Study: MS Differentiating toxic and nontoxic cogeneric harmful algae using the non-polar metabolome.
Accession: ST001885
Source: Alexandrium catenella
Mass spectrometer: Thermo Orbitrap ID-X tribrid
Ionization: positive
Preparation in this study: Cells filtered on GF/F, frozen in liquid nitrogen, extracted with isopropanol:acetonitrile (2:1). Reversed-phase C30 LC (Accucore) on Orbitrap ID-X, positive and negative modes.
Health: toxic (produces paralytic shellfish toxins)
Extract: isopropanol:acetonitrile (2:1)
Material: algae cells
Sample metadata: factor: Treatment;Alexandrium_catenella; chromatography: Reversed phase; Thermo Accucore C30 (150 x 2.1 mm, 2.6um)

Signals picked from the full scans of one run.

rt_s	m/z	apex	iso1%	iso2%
439	834.755	1.8e6	50	-
439	824.713	1.6e6	71	15
439	910.750	1.5e6	-	-
439	962.781	1.4e6	49	-
439	838.729	1.1e6	62	-
439	848.770	7.5e5	67	-
439	1318.381	6.8e5	106	-
439	1304.385	6.8e5	-	-
439	952.739	6.0e5	50	-
439	1347.432	5.6e5	-	-
439	1143.369	4.7e5	-	-
439	1032.859	4.6e5	-	-
439	1012.823	4.4e5	-	-
439	966.804	4.2e5	-	-
439	1551.134	4.1e5	-	-
439	815.676	4.0e5	-	-
440	1303.364	2.4e6	104	100
440	869.663	1.1e6	-	-
440	926.723	1.1e6	-	-
440	1416.030	8.6e5	89	35
440	1402.967	8.4e5	109	56
440	1888.447	6.6e5	-	-
440	1087.851	5.4e5	-	-
440	361.222	4.5e5	-	-
440	867.718	1.1e6	-	-
440	1563.143	8.8e5	143	63
440	1937.460	8.6e5	125	93
440	1101.867	4.1e5	-	-
441	1785.397	2.4e6	147	103
441	1761.395	1.4e6	69	-
441	1327.063	9.6e5	71	47
441	800.677	8.7e5	-	-
441	458.420	5.7e5	-	-
441	935.811	5.3e5	-	-
441	987.666	5.2e5	78	-
441	1767.353	4.6e5	-	-
441	448.327	4.4e5	-	-
441	1317.379	4.2e5	-	-
441	934.786	3.4e6	85	26
441	908.771	3.1e6	77	30
441	948.802	2.0e6	70	26
441	1816.368	1.5e6	110	77
441	981.795	1.2e6	-	-
441	870.667	7.3e5	-	-
441	1790.352	6.4e5	171	-
441	955.750	5.8e5	-	-
441	1018.828	4.4e5	97	-
442	970.786	1.8e6	80	-
442	922.786	1.7e6	80	34
442	850.692	1.7e6	54	-
442	866.781	1.1e6	63	-
442	1735.381	9.3e5	109	-
442	957.773	6.8e5	-	-
442	816.706	1.2e6	-	-
442	843.648	1.2e6	62	-
442	887.732	1.0e6	-	-
442	750.661	1.0e6	40	-
442	935.653	8.9e5	64	-
442	1510.153	8.5e5	129	61
442	934.807	7.6e5	-	-
442	992.885	5.8e5	89	-
442	724.645	5.8e5	70	-
442	1447.157	4.9e5	67	-
442	1544.115	4.0e5	-	-
443	478.389	3.5e6	36	-
443	872.771	2.9e6	57	22
443	913.748	2.2e6	-	-
443	978.870	1.3e6	62	-
443	1575.143	1.1e6	80	53
443	1071.741	7.7e5	75	-
443	936.823	7.7e5	73	-
443	1428.984	7.3e5	63	-
443	801.680	5.8e5	-	-
443	1685.365	5.7e5	119	79
443	1430.046	5.5e5	-	-
443	436.342	5.3e5	-	-
443	921.773	3.9e5	-	-
443	791.696	3.8e5	-	-
444	968.761	3.1e6	-	-
444	793.632	2.1e6	60	-
444	1186.901	1.1e6	78	57
444	817.711	1.0e6	-	-
444	1136.864	7.5e5	66	-
444	1537.172	7.4e5	-	-
444	1150.880	6.7e5	86	-
444	952.854	6.7e5	67	-
444	1094.817	5.0e5	-	-
444	1690.320	4.2e5	141	-
444	1661.363	3.8e5	-	-
444	978.755	2.6e6	63	18
444	845.663	1.1e6	65	-
444	971.710	6.8e5	87	-
444	868.740	6.6e5	80	-
444	1160.885	5.7e5	85	66
444	885.774	3.9e5	-	-
445	842.715	3.7e6	-	-
445	910.787	3.1e6	72	-
445	924.802	2.0e6	51	-
445	1644.125	1.1e6	91	75
445	1505.015	2.6e6	117	63
445	946.785	1.5e6	-	-
445	1711.382	6.9e5	-	-
445	932.771	6.5e5	70	-
445	1793.368	6.2e5	-	-
446	1001.835	1.5e6	-	-
446	981.766	1.3e6	38	-
446	1818.382	1.1e6	106	78
446	961.668	9.2e5	90	-
446	1218.385	8.7e5	-	-
446	1217.387	7.1e5	-	-
446	712.645	5.8e5	72	-
446	1405.111	4.6e5	-	-
446	1307.016	1.3e6	100	45
446	956.791	1.3e6	-	-
446	595.472	1.1e6	-	-
446	1843.388	9.4e5	75	65
446	912.766	9.3e5	-	-
446	1378.383	6.5e5	91	-
447	1761.396	1.7e6	110	-
447	1393.121	1.7e6	91	-
447	947.789	1.4e6	-	-
447	1785.397	1.1e6	169	-
447	1034.838	1.0e6	-	-
447	982.807	8.2e5	65	-
447	928.739	3.5e6	56	29
447	826.692	1.9e6	82	-
447	173.449	1.5e6	-	-
447	1868.399	1.2e6	108	78
447	982.786	1.1e6	63	-
447	1889.460	5.0e5	-	-
447	1784.078	4.9e5	-	-
448	996.801	3.2e6	100	-
448	892.796	2.8e6	56	-
448	988.824	2.6e6	-	-
448	852.708	2.1e6	56	-
448	894.667	1.3e6	-	-
448	957.795	9.4e5	-	-
448	867.784	6.2e5	-	-
448	956.770	5.0e5	-	-
449	1544.093	3.8e6	95	56
449	902.724	2.7e6	71	-
449	1737.397	1.4e6	147	71
449	945.755	9.0e5	-	-
449	1891.467	7.3e5	-	-
449	1714.399	7.2e5	-	-
449	1712.385	6.5e5	-	-
449	1688.384	4.7e5	-	-
449	1068.802	3.4e6	73	36
449	815.547	2.7e6	43	14
449	1018.786	2.0e6	69	-
449	1430.046	1.9e6	57	52
449	1036.833	1.6e6	63	43
449	1035.842	1.2e6	-	-
449	1050.849	9.5e5	82	-
449	970.758	7.0e5	-	-
449	1686.369	6.2e5	-	-
450	842.724	2.3e6	65	16
450	893.663	2.1e6	-	-
450	1062.849	2.0e6	77	33
450	870.755	7.3e5	-	-
450	823.758	7.2e5	-	-
450	1410.943	6.2e5	-	-
450	950.802	4.9e5	-	-
450	835.759	4.6e5	-	-
450	1571.993	4.5e5	96	-
450	738.661	3.4e6	48	-
450	819.648	3.0e6	49	-
450	764.677	2.1e6	65	17
450	776.677	2.0e6	56	-
450	1570.048	1.8e6	-	-
450	1076.864	1.3e6	80	-
450	808.739	9.9e5	46	-
450	1431.000	8.3e5	-	-
450	1577.159	8.1e5	100	-
450	822.755	6.1e5	-	-
450	902.652	5.3e5	87	-
450	1106.839	5.2e5	-	-
451	492.405	2.0e6	43	-
451	1407.138	1.6e6	127	-
451	997.726	1.1e6	64	-
451	734.588	1.0e6	25	-
451	971.710	7.2e5	-	-
451	1021.805	5.0e5	-	-
451	1436.100	4.7e5	-	-
451	786.701	4.1e5	-	-
451	968.761	2.6e6	48	-
451	479.393	1.2e6	-	-
452	937.805	3.9e6	-	-
452	897.694	3.1e6	73	24
452	871.679	2.6e6	68	-
452	920.770	2.1e6	70	22
452	836.749	1.7e6	60	45
452	923.854	1.3e6	76	24
452	937.870	1.1e6	42	23
452	1006.843	5.9e5	-	-
452	950.817	3.8e6	-	-
452	878.724	3.7e6	57	16
452	970.786	3.6e6	64	-
452	936.766	2.2e6	66	-
452	1791.443	1.3e6	94	-
